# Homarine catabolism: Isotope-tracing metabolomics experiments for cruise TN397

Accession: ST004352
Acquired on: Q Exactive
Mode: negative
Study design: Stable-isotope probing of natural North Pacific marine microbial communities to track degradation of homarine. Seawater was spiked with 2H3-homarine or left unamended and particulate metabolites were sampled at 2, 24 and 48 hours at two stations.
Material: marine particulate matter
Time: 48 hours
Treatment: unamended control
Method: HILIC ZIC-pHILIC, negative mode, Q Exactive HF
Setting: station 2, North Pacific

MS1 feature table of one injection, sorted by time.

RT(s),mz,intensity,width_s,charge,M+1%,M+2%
103,127.0755,5.3e4,13,-,-,-
103,93.0192,5.1e4,22,-,-,-
103,195.1022,4.9e4,9,-,-,-
104,185.0824,1.3e5,14,-,-,-
104,330.2038,1.2e5,17,-,-,-
104,117.0194,9.7e4,14,-,-,-
104,210.0783,9.4e4,28,-,-,-
104,94.0036,8.1e4,18,-,-,-
104,146.0464,7.7e4,18,-,-,-
104,139.0504,6.8e4,83,-,-,-
104,329.1246,6.7e4,6,-,-,-
104,125.0710,4.9e4,11,-,-,-
105,174.0667,8.9e4,46,-,-,-
105,147.0838,5.1e4,9,-,-,-
105,147.0555,4.9e4,10,-,-,-
105,115.0026,4.8e4,37,-,-,-
105,170.0467,4.7e4,11,-,-,-
105,262.1313,4.4e4,7,-,-,-
105,99.0077,4.1e4,14,-,-,-
106,112.9845,1.8e5,6,-,-,-
106,227.0924,1.4e5,11,-,-,-
106,119.0493,6.5e4,11,-,-,-
106,223.0973,6.0e4,7,-,-,-
107,61.1153,2.5e5,10,-,-,-
107,300.1821,1.9e5,9,-,-,-
107,300.1932,1.3e5,18,-,-,-
107,214.0814,8.5e4,20,-,-,-
107,61.0368,8.3e4,39,-,-,-
107,137.0541,6.6e4,9,-,-,-
107,316.1669,5.9e4,12,-,-,-
107,101.0345,5.6e4,11,-,-,-
107,117.9277,4.1e4,10,-,-,-
107,164.0571,4.1e4,13,-,-,-
108,83.0433,5.0e4,12,-,-,-
109,99.0441,6.1e4,12,-,-,-
109,123.8973,4.0e4,17,-,-,-
110,255.0876,3.8e5,6,-,-,-
110,160.0836,1.0e5,7,-,-,-
110,367.2127,1.0e5,9,-,-,-
110,61.0270,8.3e4,16,-,-,-
